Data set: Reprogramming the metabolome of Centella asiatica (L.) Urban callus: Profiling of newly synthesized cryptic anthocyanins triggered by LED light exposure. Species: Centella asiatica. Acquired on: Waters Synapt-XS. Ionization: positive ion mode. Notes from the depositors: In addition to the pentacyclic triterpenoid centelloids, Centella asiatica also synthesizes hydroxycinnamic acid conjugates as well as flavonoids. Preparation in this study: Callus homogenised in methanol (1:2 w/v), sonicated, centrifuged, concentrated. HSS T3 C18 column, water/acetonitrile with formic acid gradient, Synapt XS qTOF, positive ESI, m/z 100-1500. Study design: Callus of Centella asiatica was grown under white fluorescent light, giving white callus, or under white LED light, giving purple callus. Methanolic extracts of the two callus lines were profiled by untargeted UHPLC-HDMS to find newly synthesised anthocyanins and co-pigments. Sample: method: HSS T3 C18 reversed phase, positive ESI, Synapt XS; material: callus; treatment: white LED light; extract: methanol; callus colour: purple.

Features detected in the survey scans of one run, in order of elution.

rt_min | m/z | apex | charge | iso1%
9.22 | 395.171 | 3.1e2 | 1 | 33
9.22 | 479.141 | 3.0e2 | - | -
9.22 | 417.103 | 2.4e2 | - | -
9.22 | 305.145 | 5.6e2 | - | -
9.22 | 361.116 | 2.6e2 | - | -
9.22 | 361.111 | 2.7e2 | - | -
9.23 | 290.110 | 4.6e2 | - | -
9.24 | 425.237 | 4.1e2 | - | -
9.24 | 465.213 | 2.5e2 | 1 | 36
9.24 | 403.145 | 2.4e2 | - | -
9.24 | 364.298 | 2.2e2 | - | -
9.24 | 465.203 | 3.2e2 | - | -
9.24 | 409.143 | 2.2e2 | - | -
9.24 | 425.229 | 2.7e2 | - | -
9.24 | 387.144 | 2.2e2 | - | -
9.26 | 253.110 | 2.1e2 | - | -
9.26 | 425.142 | 6.5e2 | 1 | 29
9.26 | 461.182 | 6.4e2 | 1 | 28
9.26 | 443.147 | 3.5e2 | - | -
9.26 | 158.013 | 2.3e2 | - | -
9.27 | 354.312 | 3.2e2 | - | -
9.27 | 401.171 | 2.8e2 | - | -
9.28 | 312.180 | 3.4e2 | - | -
9.29 | 301.161 | 5.6e2 | - | -
9.29 | 341.193 | 2.5e2 | - | -
9.29 | 483.184 | 3.0e2 | - | -
9.30 | 478.229 | 2.4e2 | - | -
9.30 | 181.148 | 2.1e2 | - | -
9.31 | 227.156 | 6.1e2 | - | -
9.31 | 187.141 | 2.8e2 | - | -
9.32 | 209.144 | 4.6e2 | - | -
9.32 | 224.144 | 3.0e2 | - | -
9.32 | 158.973 | 2.5e2 | - | -
9.34 | 407.214 | 2.6e2 | - | -
9.35 | 158.971 | 3.0e2 | - | -
9.35 | 158.015 | 2.2e2 | - | -
9.36 | 194.133 | 2.7e2 | - | -
9.36 | 354.311 | 2.4e2 | - | -
9.36 | 508.164 | 5.9e2 | 1 | 30
9.38 | 188.142 | 4.9e2 | - | -
9.38 | 454.262 | 2.9e2 | - | -
9.39 | 170.131 | 4.7e2 | - | -
9.39 | 459.217 | 3.0e2 | 1 | 22
9.39 | 412.157 | 2.3e2 | - | -
9.39 | 462.197 | 7.6e2 | 1 | 24
9.39 | 354.304 | 2.1e2 | - | -
9.40 | 467.146 | 6.6e2 | 1 | 22
9.40 | 381.204 | 5.1e2 | 1 | 28
9.40 | 280.116 | 2.9e2 | - | -
9.40 | 231.063 | 2.5e2 | - | -
9.40 | 411.160 | 6.4e2 | - | -
9.40 | 403.185 | 5.9e2 | - | -
9.40 | 448.213 | 5.5e2 | - | -
9.40 | 456.211 | 2.6e2 | - | -
9.40 | 453.169 | 5.6e2 | - | -
9.41 | 461.161 | 3.7e2 | - | -
9.41 | 346.166 | 3.8e2 | - | -
9.42 | 430.167 | 5.0e2 | - | -
9.42 | 224.145 | 4.1e2 | - | -
9.42 | 187.142 | 3.4e2 | - | -
9.42 | 759.265 | 3.2e2 | 1 | 38
9.42 | 452.205 | 3.2e2 | - | -
9.43 | 391.130 | 6.7e2 | - | -
9.43 | 435.121 | 5.1e2 | 1 | 25
9.43 | 191.007 | 2.8e2 | - | -
9.43 | 485.145 | 6.1e2 | 1 | 25
9.43 | 408.219 | 2.8e2 | - | -
9.43 | 280.119 | 2.8e2 | - | -
9.43 | 480.191 | 2.7e2 | - | -
9.43 | 187.139 | 2.3e2 | - | -
9.43 | 457.164 | 2.2e2 | - | -
9.44 | 209.146 | 4.0e2 | - | -
9.44 | 404.188 | 3.3e2 | - | -
9.45 | 403.192 | 7.3e2 | - | -
9.45 | 158.974 | 2.9e2 | - | -
9.45 | 409.138 | 2.4e2 | - | -
9.45 | 317.246 | 2.2e2 | - | -
9.46 | 472.192 | 3.4e2 | - | -
9.46 | 308.115 | 5.9e2 | 1 | 21
9.46 | 443.185 | 4.8e2 | - | -
9.47 | 438.237 | 3.5e2 | - | -
9.47 | 314.229 | 3.0e2 | - | -
9.47 | 247.186 | 3.9e2 | - | -
9.47 | 322.199 | 2.2e2 | - | -
9.48 | 322.203 | 3.2e2 | - | -
9.48 | 438.229 | 3.0e2 | - | -
9.49 | 280.118 | 3.6e2 | - | -
9.49 | 187.142 | 2.4e2 | - | -
9.50 | 714.434 | 2.8e2 | 1 | 67
9.50 | 466.209 | 2.8e2 | - | -
9.50 | 431.190 | 2.4e2 | - | -
9.51 | 431.180 | 3.3e2 | - | -
9.51 | 446.196 | 4.2e2 | - | -
9.51 | 357.721 | 3.8e2 | - | -
9.51 | 451.156 | 3.1e2 | - | -
9.51 | 252.192 | 2.5e2 | - | -
9.51 | 252.188 | 3.7e2 | - | -
9.51 | 358.216 | 2.6e2 | - | -
9.52 | 354.310 | 3.2e2 | - | -
9.52 | 416.186 | 2.7e2 | 1 | 44
9.52 | 446.207 | 2.5e2 | - | -
9.52 | 194.132 | 2.4e2 | - | -
9.52 | 247.188 | 3.1e2 | - | -
9.53 | 200.003 | 5.1e2 | - | -
9.53 | 480.199 | 3.2e2 | - | -
9.53 | 398.232 | 2.8e2 | - | -
9.54 | 396.215 | 5.9e2 | - | -
9.54 | 401.171 | 3.4e2 | - | -
9.54 | 518.159 | 2.3e2 | 1 | 40
9.55 | 518.166 | 2.7e2 | 1 | 35
9.56 | 302.192 | 4.9e2 | - | -
9.56 | 308.113 | 4.7e2 | - | -
9.56 | 247.183 | 3.8e2 | - | -
9.56 | 388.284 | 3.4e2 | - | -
9.56 | 386.202 | 4.0e2 | - | -
9.57 | 191.009 | 3.0e2 | - | -
9.58 | 405.207 | 5.7e2 | 1 | 26
9.58 | 309.232 | 2.9e2 | - | -
9.58 | 445.200 | 5.6e2 | - | -
9.58 | 289.071 | 2.2e2 | - | -
9.59 | 174.141 | 2.2e2 | - | -
9.59 | 455.260 | 4.2e2 | - | -
9.59 | 506.207 | 3.2e2 | 1 | 39
9.59 | 301.164 | 3.0e2 | - | -
9.59 | 280.118 | 2.8e2 | - | -
9.59 | 153.139 | 2.2e2 | - | -
9.60 | 326.231 | 4.0e2 | - | -
9.60 | 409.196 | 3.2e2 | - | -
9.60 | 354.310 | 2.6e2 | - | -
9.60 | 409.258 | 2.4e2 | - | -
9.61 | 224.144 | 3.7e2 | - | -
9.62 | 325.162 | 2.3e2 | - | -
9.63 | 279.190 | 6.9e2 | - | -
9.63 | 694.241 | 2.1e2 | - | -
9.64 | 191.007 | 2.6e2 | - | -
9.64 | 448.217 | 2.3e2 | 1 | 36
9.64 | 308.113 | 2.3e2 | - | -
9.65 | 187.144 | 2.2e2 | - | -
9.65 | 247.185 | 3.2e2 | - | -
9.66 | 212.165 | 2.9e2 | - | -
9.66 | 279.183 | 2.7e2 | - | -
9.66 | 494.189 | 2.4e2 | 1 | 42
9.67 | 403.189 | 6.6e2 | - | -
9.67 | 195.117 | 2.7e2 | - | -
9.67 | 317.149 | 2.7e2 | - | -
9.67 | 381.202 | 4.8e2 | - | -
9.67 | 299.130 | 3.2e2 | - | -
9.67 | 396.216 | 2.4e2 | 1 | 32
9.68 | 480.205 | 4.9e2 | 1 | 26
9.68 | 299.135 | 3.2e2 | - | -
9.68 | 354.311 | 2.9e2 | - | -
9.68 | 317.143 | 2.5e2 | - | -
9.69 | 459.219 | 2.8e2 | 1 | 44
9.69 | 401.181 | 3.5e2 | - | -
9.69 | 309.229 | 2.4e2 | - | -
9.69 | 387.148 | 4.3e2 | - | -
9.69 | 224.143 | 3.3e2 | - | -
9.69 | 280.123 | 2.4e2 | - | -
9.70 | 387.158 | 5.4e2 | - | -
9.70 | 243.131 | 3.1e2 | - | -
9.70 | 194.131 | 2.5e2 | - | -
9.70 | 382.196 | 3.2e2 | 1 | 33
9.70 | 506.206 | 3.6e2 | - | -
9.71 | 484.226 | 2.8e2 | - | -
9.71 | 279.182 | 2.1e2 | - | -
9.72 | 247.188 | 3.6e2 | - | -
9.72 | 484.217 | 3.6e2 | - | -
9.72 | 251.090 | 4.1e2 | - | -
9.72 | 461.228 | 2.2e2 | - | -
9.73 | 439.250 | 4.5e2 | 1 | 30
9.73 | 251.086 | 4.4e2 | - | -
9.73 | 470.112 | 3.0e2 | - | -
9.73 | 280.114 | 2.3e2 | - | -
9.73 | 181.100 | 5.9e2 | - | -
9.73 | 426.171 | 5.8e2 | 1 | 29
9.73 | 448.154 | 3.4e2 | - | -
9.74 | 191.009 | 2.7e2 | - | -
9.74 | 194.133 | 2.6e2 | - | -
9.75 | 158.973 | 3.4e2 | - | -
9.75 | 247.186 | 3.1e2 | - | -
9.75 | 199.195 | 2.2e2 | - | -
9.75 | 390.231 | 6.0e2 | 1 | 19
9.75 | 425.233 | 3.5e2 | - | -
9.75 | 447.208 | 2.9e2 | - | -
9.76 | 354.310 | 3.3e2 | - | -
9.77 | 410.231 | 2.3e2 | - | -
9.77 | 439.250 | 2.4e2 | - | -
9.78 | 519.198 | 2.6e2 | - | -
9.79 | 187.140 | 3.2e2 | - | -
9.79 | 446.198 | 4.2e2 | - | -
9.79 | 445.200 | 3.4e2 | - | -
9.79 | 247.182 | 3.2e2 | - | -
9.79 | 280.119 | 3.1e2 | - | -
9.79 | 399.163 | 2.6e2 | - | -
9.79 | 191.010 | 2.6e2 | - | -
9.79 | 399.149 | 2.4e2 | - | -
9.79 | 174.142 | 2.3e2 | - | -
9.80 | 163.088 | 3.0e2 | - | -
9.80 | 537.224 | 3.8e2 | - | -
9.81 | 437.230 | 5.6e2 | - | -
9.81 | 224.146 | 3.8e2 | - | -
9.81 | 171.161 | 3.6e2 | - | -
9.81 | 849.399 | 3.9e2 | 1 | 48
9.82 | 437.236 | 6.2e2 | - | -
9.82 | 338.233 | 3.3e2 | - | -
9.82 | 338.238 | 2.8e2 | - | -
9.82 | 171.157 | 3.9e2 | - | -
9.82 | 438.218 | 2.2e2 | - | -
9.83 | 873.365 | 3.5e2 | 1 | 41
9.84 | 873.383 | 2.4e2 | - | -
9.85 | 499.159 | 4.1e2 | 1 | 33
9.85 | 447.220 | 2.6e2 | - | -
9.85 | 426.231 | 2.6e2 | - | -
9.85 | 443.186 | 4.6e2 | 1 | 33
9.85 | 943.386 | 4.0e2 | - | -
9.85 | 425.231 | 4.9e2 | - | -
9.85 | 522.257 | 2.6e2 | 1 | 41
9.85 | 389.208 | 2.3e2 | - | -
9.86 | 943.367 | 3.6e2 | - | -
9.86 | 193.100 | 3.3e2 | - | -
9.87 | 247.185 | 3.9e2 | - | -
9.88 | 459.203 | 2.1e2 | - | -
9.88 | 224.144 | 3.5e2 | - | -
9.89 | 200.004 | 4.5e2 | - | -
9.90 | 437.140 | 5.5e2 | - | -
9.91 | 377.155 | 5.0e2 | - | -
9.91 | 454.171 | 4.7e2 | - | -
9.91 | 273.132 | 2.9e2 | - | -
9.91 | 327.241 | 2.2e2 | - | -
9.91 | 360.219 | 6.5e2 | - | -
9.91 | 377.151 | 4.3e2 | - | -
9.91 | 469.148 | 2.8e2 | - | -
9.92 | 354.311 | 2.7e2 | - | -
9.92 | 535.236 | 2.9e2 | - | -
9.92 | 194.132 | 2.2e2 | - | -
9.92 | 429.221 | 2.1e2 | - | -
9.93 | 309.228 | 5.3e2 | - | -
9.93 | 327.237 | 2.5e2 | - | -
9.93 | 354.312 | 3.1e2 | - | -
9.93 | 209.144 | 2.8e2 | - | -
9.94 | 443.182 | 6.8e2 | - | -
9.94 | 425.233 | 4.6e2 | - | -
9.94 | 177.068 | 4.6e2 | - | -
9.94 | 224.146 | 4.0e2 | - | -
9.95 | 200.001 | 4.6e2 | - | -
9.95 | 195.080 | 7.0e2 | - | -
9.95 | 465.134 | 5.6e2 | - | -
9.95 | 425.152 | 6.2e2 | - | -
9.96 | 176.083 | 2.6e2 | - | -
9.96 | 191.007 | 2.8e2 | - | -
9.96 | 309.098 | 2.9e2 | - | -
9.97 | 439.250 | 3.6e2 | - | -
9.97 | 327.111 | 2.3e2 | - | -
9.97 | 194.134 | 2.2e2 | - | -
9.98 | 467.127 | 3.1e2 | - | -
9.98 | 467.137 | 3.0e2 | - | -
9.98 | 475.177 | 2.6e2 | - | -
9.98 | 281.115 | 2.4e2 | - | -
9.98 | 573.232 | 2.3e2 | - | -
9.98 | 309.232 | 2.2e2 | - | -
9.99 | 428.162 | 2.9e2 | - | -
9.99 | 379.131 | 5.5e2 | - | -
9.99 | 326.232 | 2.2e2 | - | -
9.99 | 388.139 | 4.9e2 | - | -
9.99 | 448.211 | 2.3e2 | - | -
10.00 | 369.124 | 4.3e2 | - | -
10.00 | 571.184 | 2.8e2 | - | -
10.00 | 194.130 | 2.7e2 | - | -
10.01 | 231.065 | 4.2e2 | - | -
10.01 | 249.080 | 3.4e2 | - | -
10.01 | 412.246 | 3.2e2 | - | -
10.01 | 389.169 | 2.9e2 | 1 | 25
10.01 | 290.108 | 5.7e2 | - | -
10.01 | 231.068 | 4.0e2 | - | -
10.01 | 417.203 | 3.7e2 | - | -
10.01 | 439.242 | 2.4e2 | - | -
10.01 | 412.241 | 2.6e2 | - | -
10.01 | 391.185 | 2.5e2 | 1 | 41
10.01 | 195.082 | 2.1e2 | - | -
10.02 | 199.197 | 2.3e2 | - | -
10.02 | 432.310 | 3.8e2 | 1 | 32
10.02 | 432.184 | 3.5e2 | - | -
10.02 | 655.231 | 3.0e2 | 1 | 32
10.02 | 409.201 | 5.3e2 | - | -
10.02 | 369.187 | 2.9e2 | - | -
10.02 | 258.135 | 2.5e2 | - | -
10.02 | 650.279 | 2.3e2 | - | -
10.02 | 391.191 | 2.2e2 | - | -
10.02 | 415.283 | 2.2e2 | - | -
10.03 | 409.207 | 2.9e2 | - | -
10.03 | 171.161 | 3.9e2 | - | -
10.04 | 158.973 | 2.6e2 | - | -
10.04 | 243.133 | 5.7e2 | - | -
10.04 | 449.148 | 2.2e2 | - | -
10.05 | 373.135 | 4.2e2 | - | -
10.05 | 453.174 | 2.5e2 | - | -
10.05 | 179.083 | 2.3e2 | - | -
10.05 | 261.144 | 2.2e2 | - | -
10.05 | 448.215 | 3.8e2 | 1 | 31
10.06 | 470.200 | 4.5e2 | - | -
10.06 | 453.167 | 2.6e2 | - | -
10.06 | 639.344 | 2.6e2 | - | -
10.06 | 448.225 | 2.6e2 | - | -
10.06 | 470.207 | 3.5e2 | 1 | 42
10.06 | 222.129 | 2.2e2 | - | -
10.06 | 467.125 | 2.1e2 | - | -
10.07 | 352.184 | 2.7e2 | - | -
10.07 | 475.217 | 6.6e2 | 1 | 43
10.07 | 309.229 | 5.3e2 | - | -
10.07 | 393.147 | 3.7e2 | - | -
10.07 | 517.267 | 2.6e2 | - | -
10.07 | 280.117 | 3.0e2 | - | -
10.08 | 327.238 | 2.5e2 | - | -
10.09 | 360.219 | 5.3e2 | - | -
10.09 | 722.196 | 7.6e2 | 1 | 42
10.09 | 431.180 | 4.5e2 | 1 | 27
10.09 | 306.156 | 2.5e2 | - | -
10.09 | 466.262 | 2.2e2 | - | -
10.10 | 447.207 | 2.2e2 | - | -
10.10 | 187.141 | 2.9e2 | - | -
10.10 | 194.135 | 2.3e2 | - | -
10.12 | 247.185 | 4.5e2 | - | -
10.12 | 309.229 | 5.5e2 | - | -
10.12 | 327.244 | 3.3e2 | - | -
10.12 | 347.175 | 2.8e2 | - | -
10.13 | 567.321 | 3.6e2 | 1 | 34
10.13 | 445.196 | 3.5e2 | - | -
10.14 | 194.131 | 2.5e2 | - | -
10.14 | 389.172 | 3.1e2 | - | -
10.14 | 209.141 | 2.3e2 | - | -
10.14 | 199.194 | 2.3e2 | - | -
10.15 | 366.232 | 2.2e2 | - | -
10.16 | 261.146 | 3.0e2 | - | -
10.16 | 360.215 | 2.7e2 | - | -
10.17 | 354.316 | 2.5e2 | - | -
10.17 | 191.004 | 2.1e2 | - | -
10.17 | 290.110 | 4.0e2 | - | -
10.17 | 459.221 | 3.0e2 | - | -
10.17 | 158.973 | 2.8e2 | - | -
10.17 | 389.148 | 2.4e2 | - | -
10.19 | 445.202 | 6.1e2 | - | -
10.19 | 479.108 | 3.0e2 | - | -
10.19 | 479.128 | 2.9e2 | - | -
10.19 | 295.114 | 2.7e2 | - | -
10.20 | 280.115 | 2.9e2 | - | -
10.21 | 328.247 | 4.0e2 | - | -
10.21 | 372.224 | 5.1e2 | - | -
10.21 | 343.176 | 3.6e2 | - | -
10.21 | 301.093 | 3.0e2 | - | -
10.21 | 194.131 | 2.3e2 | - | -
10.22 | 372.218 | 6.2e2 | - | -
10.22 | 343.179 | 2.3e2 | - | -
10.23 | 415.178 | 3.9e2 | - | -
10.23 | 415.196 | 2.6e2 | - | -
10.24 | 415.188 | 3.7e2 | - | -
10.24 | 353.213 | 2.5e2 | - | -
10.24 | 469.775 | 3.2e2 | - | -
10.24 | 722.196 | 5.2e2 | 1 | 39
10.24 | 459.220 | 3.4e2 | - | -
10.25 | 290.164 | 4.4e2 | 1 | 26
10.25 | 280.120 | 3.1e2 | - | -
10.25 | 170.109 | 3.5e2 | - | -
10.27 | 160.124 | 3.2e2 | - | -
10.27 | 568.331 | 3.0e2 | - | -
10.27 | 567.320 | 7.4e2 | - | -
10.28 | 472.177 | 3.2e2 | - | -
10.28 | 177.068 | 2.3e2 | - | -
10.29 | 191.010 | 2.2e2 | - | -
10.30 | 191.006 | 2.9e2 | - | -
10.30 | 194.133 | 2.4e2 | - | -
10.30 | 224.147 | 3.7e2 | - | -
10.30 | 381.200 | 2.5e2 | - | -
10.31 | 381.206 | 2.2e2 | - | -
10.32 | 437.235 | 5.1e2 | - | -
10.32 | 211.112 | 3.9e2 | - | -
10.32 | 445.189 | 2.7e2 | - | -
10.33 | 200.002 | 4.5e2 | - | -
10.33 | 464.239 | 3.7e2 | - | -
10.34 | 163.089 | 7.4e2 | - | -
10.35 | 531.198 | 2.9e2 | 1 | 31
10.35 | 415.179 | 2.3e2 | - | -
10.35 | 280.115 | 3.5e2 | - | -
10.35 | 470.149 | 2.4e2 | 1 | 45
10.36 | 550.201 | 2.2e2 | - | -
10.36 | 555.154 | 2.2e2 | - | -
10.37 | 476.344 | 6.2e2 | 1 | 25
10.37 | 427.189 | 4.5e2 | 1 | 40
10.37 | 534.225 | 2.4e2 | - | -
10.37 | 369.181 | 2.2e2 | - | -
10.37 | 481.298 | 2.1e2 | - | -
10.37 | 695.323 | 6.7e2 | 1 | 27
10.37 | 245.152 | 2.8e2 | - | -
10.37 | 459.316 | 2.7e2 | - | -
10.37 | 191.010 | 2.6e2 | - | -
10.37 | 174.141 | 2.4e2 | - | -
10.37 | 422.230 | 2.4e2 | - | -
10.37 | 453.269 | 2.2e2 | - | -
10.37 | 375.134 | 2.2e2 | - | -
10.38 | 476.339 | 4.4e2 | 1 | 35
10.38 | 528.272 | 3.3e2 | 1 | 55
